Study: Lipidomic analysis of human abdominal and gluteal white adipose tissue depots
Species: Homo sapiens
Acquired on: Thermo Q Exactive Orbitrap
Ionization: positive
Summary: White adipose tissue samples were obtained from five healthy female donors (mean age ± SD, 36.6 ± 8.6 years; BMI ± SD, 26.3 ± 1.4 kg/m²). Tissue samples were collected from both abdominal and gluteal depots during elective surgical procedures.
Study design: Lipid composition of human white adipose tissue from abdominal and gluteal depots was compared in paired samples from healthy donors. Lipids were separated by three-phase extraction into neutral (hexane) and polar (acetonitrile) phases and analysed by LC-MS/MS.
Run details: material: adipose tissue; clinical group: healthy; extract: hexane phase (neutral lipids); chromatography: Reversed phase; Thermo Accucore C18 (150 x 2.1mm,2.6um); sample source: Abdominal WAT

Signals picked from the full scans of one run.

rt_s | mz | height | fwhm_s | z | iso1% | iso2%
778 | 764.6409 | 3.9e5 | 32 | 1 | 45 | -
778 | 562.5203 | 3.8e5 | 16 | 1 | 41 | -
778 | 504.8605 | 8.9e4 | 158 | - | - | -
778 | 495.8346 | 8.0e4 | 158 | - | - | -
778 | 631.8099 | 7.0e4 | 27 | - | - | -
778 | 448.3506 | 6.6e4 | 13 | - | - | -
778 | 494.8307 | 6.4e4 | 53 | - | - | -
778 | 579.4276 | 6.3e4 | 64 | - | - | -
778 | 533.4425 | 5.5e4 | 13 | - | - | -
778 | 513.3884 | 5.4e4 | 29 | - | - | -
778 | 477.0968 | 5.4e4 | 37 | - | - | -
781 | 600.8692 | 6.9e4 | 24 | - | - | -
781 | 271.1890 | 5.6e4 | 16 | - | - | -
781 | 453.3987 | 5.6e4 | 56 | - | - | -
781 | 770.8526 | 5.1e4 | 21 | - | - | -
784 | 454.2935 | 9.1e4 | 174 | - | - | -
784 | 270.2795 | 9.1e4 | 201 | - | - | -
784 | 253.1802 | 7.6e4 | 27 | - | - | -
784 | 563.8220 | 7.4e4 | 56 | - | - | -
784 | 614.8194 | 5.6e4 | 50 | - | - | -
784 | 270.3159 | 5.0e4 | 27 | - | - | -
786 | 591.3974 | 3.7e5 | 13 | - | - | -
786 | 709.5423 | 1.2e5 | 21 | - | - | -
786 | 295.2120 | 6.6e4 | 67 | - | - | -
789 | 530.5157 | 1.3e5 | 11 | - | - | -
789 | 391.1077 | 7.5e4 | 169 | - | - | -
789 | 548.8290 | 5.6e4 | 45 | - | - | -
789 | 255.1958 | 5.4e4 | 19 | - | - | -
789 | 359.8593 | 5.1e4 | 58 | - | - | -
789 | 268.1993 | 4.5e4 | 56 | - | - | -
792 | 385.1543 | 8.4e4 | 153 | - | - | -
794 | 678.5680 | 3.3e5 | 16 | - | - | -
794 | 683.5234 | 2.3e5 | 16 | - | - | -
794 | 349.0605 | 1.1e5 | 172 | - | - | -
794 | 640.5530 | 9.1e4 | 35 | - | - | -
794 | 350.9875 | 4.5e4 | 13 | - | - | -
797 | 646.5765 | 1.9e5 | 11 | - | - | -
797 | 651.5326 | 1.4e5 | 13 | - | - | -
797 | 645.5067 | 7.5e4 | 29 | - | - | -
797 | 532.8829 | 6.7e4 | 69 | - | - | -
797 | 480.8415 | 5.7e4 | 48 | - | - | -
797 | 558.8580 | 5.6e4 | 128 | - | - | -
799 | 742.6205 | 1.3e5 | 21 | - | - | -
802 | 687.5346 | 9.1e5 | 13 | 1 | 37 | -
802 | 666.6033 | 8.5e5 | 13 | 1 | 43 | -
802 | 711.5143 | 6.1e5 | 13 | 1 | 42 | -
802 | 682.5775 | 5.6e5 | 13 | - | - | -
802 | 728.5813 | 4.7e5 | 13 | - | - | -
802 | 729.5850 | 4.7e5 | 13 | - | - | -
802 | 733.5375 | 3.0e5 | 13 | - | - | -
802 | 621.5460 | 2.6e5 | 11 | - | - | -
802 | 596.6098 | 2.2e5 | 13 | - | - | -
802 | 698.5932 | 2.0e5 | 13 | 1 | 44 | -
802 | 703.5088 | 1.9e5 | 11 | - | - | -
802 | 703.5470 | 1.7e5 | 13 | - | - | -
802 | 818.1887 | 1.6e5 | 19 | - | - | -
802 | 819.1892 | 1.5e5 | 16 | 1 | 75 | -
802 | 756.6387 | 1.3e5 | 24 | - | - | -
802 | 514.8773 | 7.3e4 | 153 | - | - | -
805 | 339.2894 | 1.5e6 | 19 | 1 | 23 | -
805 | 603.5339 | 6.9e5 | 11 | 1 | 44 | -
805 | 724.6292 | 2.4e5 | 11 | - | - | -
805 | 746.5642 | 9.0e4 | 164 | - | - | -
805 | 424.2031 | 7.3e4 | 177 | - | - | -
805 | 651.3360 | 6.8e4 | 174 | - | - | -
805 | 892.7971 | 6.3e4 | 46 | - | - | -
807 | 667.5275 | 1.6e6 | 11 | 1 | 45 | 20
807 | 633.5078 | 7.9e5 | 30 | 1 | 43 | -
807 | 649.4809 | 3.3e5 | 16 | 1 | 44 | -
807 | 521.3821 | 3.3e5 | 72 | 1 | 31 | -
807 | 683.5000 | 2.8e5 | 11 | - | - | -
807 | 829.6534 | 1.2e5 | 13 | - | - | -
807 | 824.6991 | 1.0e5 | 16 | - | - | -
807 | 738.6239 | 9.5e4 | 11 | - | - | -
807 | 672.5258 | 8.5e4 | 38 | - | - | -
807 | 363.1721 | 7.4e4 | 201 | - | - | -
807 | 401.2181 | 7.0e4 | 179 | - | - | -
807 | 294.2407 | 6.8e4 | 27 | - | - | -
807 | 757.5929 | 6.7e4 | 19 | - | - | -
807 | 573.4914 | 6.6e4 | 38 | - | - | -
810 | 577.5189 | 1.4e6 | 11 | 1 | 42 | -
810 | 661.5198 | 1.4e6 | 11 | 1 | 44 | -
810 | 685.4980 | 1.2e6 | 16 | 1 | 42 | -
810 | 313.2737 | 9.9e5 | 16 | 1 | 20 | -
810 | 656.5615 | 9.7e5 | 11 | 1 | 41 | -
810 | 703.5685 | 6.3e5 | 11 | - | - | -
810 | 698.6137 | 5.3e5 | 11 | - | - | -
810 | 595.5304 | 4.5e5 | 11 | - | - | -
810 | 702.4892 | 3.2e5 | 13 | - | - | -
810 | 675.4702 | 2.8e5 | 11 | - | - | -
810 | 753.4869 | 2.6e5 | 11 | - | - | -
810 | 677.4940 | 2.5e5 | 11 | - | - | -
810 | 529.4622 | 1.8e5 | 13 | - | - | -
810 | 1007.7895 | 1.8e5 | 11 | - | - | -
810 | 666.5672 | 1.7e5 | 16 | - | - | -
810 | 493.3510 | 1.6e5 | 54 | - | - | -
810 | 803.6382 | 1.3e5 | 16 | - | - | -
810 | 737.4619 | 1.3e5 | 11 | - | - | -
810 | 760.4476 | 1.2e5 | 11 | - | - | -
810 | 266.1730 | 1.0e5 | 72 | - | - | -
810 | 671.5232 | 9.3e4 | 22 | - | - | -
810 | 783.6115 | 8.0e4 | 24 | - | - | -
810 | 502.3746 | 6.4e4 | 59 | - | - | -
813 | 352.2463 | 1.3e5 | 316 | - | - | -
813 | 798.6818 | 1.1e5 | 16 | - | - | -
813 | 778.6566 | 8.4e4 | 38 | - | - | -
813 | 363.3109 | 7.0e4 | 172 | - | - | -
816 | 299.0620 | 1.5e5 | 11 | - | - | -
816 | 259.1907 | 9.2e4 | 322 | - | - | -
818 | 586.5416 | 8.2e5 | 16 | - | - | -
818 | 607.4710 | 3.1e5 | 14 | 1 | 39 | -
818 | 659.4812 | 2.4e5 | 11 | - | - | -
818 | 551.5038 | 1.3e5 | 11 | - | - | -
818 | 359.2051 | 6.3e4 | 14 | - | - | -
824 | 508.5099 | 3.1e5 | 11 | - | - | -
824 | 996.3111 | 2.8e5 | 11 | 1 | 91 | 96
824 | 785.6272 | 1.1e5 | 35 | - | - | -
824 | 537.3566 | 6.6e4 | 48 | - | - | -
824 | 328.0119 | 6.2e4 | 193 | - | - | -
826 | 272.2587 | 7.8e5 | 532 | - | - | -
826 | 780.6721 | 2.5e5 | 13 | 1 | 45 | -
826 | 806.6884 | 1.6e5 | 51 | 1 | 64 | -
826 | 579.5841 | 1.5e5 | 11 | - | - | -
826 | 476.3294 | 1.3e5 | 382 | - | - | -
826 | 315.2534 | 6.9e4 | 241 | - | - | -
826 | 295.2120 | 6.2e4 | 19 | - | - | -
826 | 404.3012 | 4.9e4 | 24 | - | - | -
829 | 626.5729 | 2.8e5 | 13 | - | - | -
829 | 704.5838 | 2.5e5 | 11 | - | - | -
829 | 642.5669 | 2.5e5 | 13 | - | - | -
829 | 411.3993 | 2.5e5 | 11 | - | - | -
829 | 730.5990 | 2.3e5 | 13 | - | - | -
829 | 631.5286 | 2.2e5 | 13 | 1 | 41 | -
829 | 428.4260 | 1.9e5 | 11 | - | - | -
829 | 433.3320 | 1.2e5 | 78 | - | - | -
829 | 694.5982 | 1.2e5 | 13 | - | - | -
829 | 752.6406 | 1.1e5 | 43 | - | - | -
829 | 531.4090 | 1.1e5 | 222 | - | - | -
829 | 459.3027 | 1.1e5 | 229 | - | - | -
829 | 682.3640 | 9.5e4 | 46 | - | - | -
829 | 533.4422 | 8.2e4 | 27 | - | - | -
829 | 754.6550 | 8.0e4 | 13 | - | - | -
829 | 371.3272 | 7.9e4 | 215 | - | - | -
829 | 363.2285 | 7.4e4 | 46 | - | - | -
829 | 252.0504 | 7.3e4 | 134 | - | - | -
829 | 630.6193 | 6.9e4 | 13 | - | - | -
829 | 328.3213 | 6.6e4 | 40 | - | - | -
829 | 363.2938 | 6.1e4 | 16 | - | - | -
832 | 646.6148 | 6.1e5 | 11 | 1 | 48 | -
832 | 832.7049 | 1.5e5 | 70 | 1 | 65 | -
832 | 422.3267 | 1.3e5 | 379 | - | - | -
832 | 726.6251 | 1.2e5 | 24 | 1 | 53 | -
832 | 392.2651 | 1.1e5 | 236 | - | - | -
832 | 735.5543 | 8.5e4 | 13 | - | - | -
832 | 450.3582 | 7.8e4 | 56 | - | - | -
832 | 483.3782 | 5.8e4 | 56 | - | - | -
835 | 837.6585 | 1.1e5 | 73 | - | - | -
835 | 497.4251 | 6.3e4 | 96 | - | - | -
837 | 578.5882 | 1.3e6 | 13 | 1 | 39 | -
837 | 792.6724 | 1.0e6 | 24 | 1 | 56 | 24
837 | 797.6276 | 9.0e5 | 21 | 1 | 50 | 17
837 | 600.5711 | 4.6e5 | 11 | 1 | 46 | 29
837 | 683.6031 | 3.1e5 | 19 | - | - | -
837 | 358.2013 | 2.3e5 | 384 | - | - | -
837 | 813.6023 | 1.7e5 | 24 | 1 | 56 | -
837 | 605.5126 | 1.3e5 | 13 | - | - | -
837 | 820.7030 | 1.2e5 | 21 | 1 | 61 | -
837 | 746.5642 | 5.4e4 | 21 | - | - | -
840 | 675.4968 | 6.4e5 | 16 | 1 | 42 | 13
840 | 454.8662 | 7.5e4 | 140 | - | - | -
843 | 771.6118 | 1.3e6 | 21 | 1 | 52 | 16
843 | 787.5856 | 2.4e5 | 21 | 1 | 58 | -
843 | 737.5709 | 2.3e5 | 30 | 1 | 51 | -
843 | 566.5513 | 2.1e5 | 13 | - | - | -
843 | 750.5544 | 1.1e5 | 11 | - | - | -
843 | 372.1364 | 1.0e5 | 316 | - | - | -
843 | 852.7291 | 8.6e4 | 27 | - | - | -
843 | 857.6844 | 8.4e4 | 13 | - | - | -
843 | 385.1545 | 6.9e4 | 13 | - | - | -
843 | 535.4010 | 5.6e4 | 11 | - | - | -
845 | 766.6564 | 1.5e6 | 24 | 1 | 52 | 15
845 | 633.5074 | 1.3e6 | 13 | 1 | 44 | -
845 | 727.5281 | 5.3e5 | 13 | - | - | -
845 | 734.6288 | 3.9e5 | 16 | 1 | 43 | -
845 | 745.5966 | 3.4e5 | 21 | 1 | 43 | -
845 | 269.2267 | 2.1e5 | 19 | - | - | -
845 | 652.5865 | 7.7e4 | 13 | - | - | -
845 | 659.2887 | 6.2e4 | 62 | - | - | -
848 | 831.6667 | 1.2e5 | 22 | - | - | -
848 | 826.7134 | 1.2e5 | 16 | - | - | -
848 | 415.1062 | 9.7e4 | 156 | - | - | -
848 | 495.8346 | 9.3e4 | 156 | - | - | -
848 | 480.8415 | 6.9e4 | 91 | - | - | -
848 | 548.8288 | 6.8e4 | 51 | - | - | -
848 | 904.7588 | 6.0e4 | 24 | - | - | -
848 | 268.1993 | 5.4e4 | 46 | - | - | -
851 | 740.6408 | 4.7e5 | 22 | 1 | 44 | -
851 | 399.1785 | 3.9e5 | 293 | 1 | 16 | -
851 | 579.5817 | 3.3e5 | 11 | - | - | -
851 | 351.0997 | 2.9e5 | 129 | - | - | -
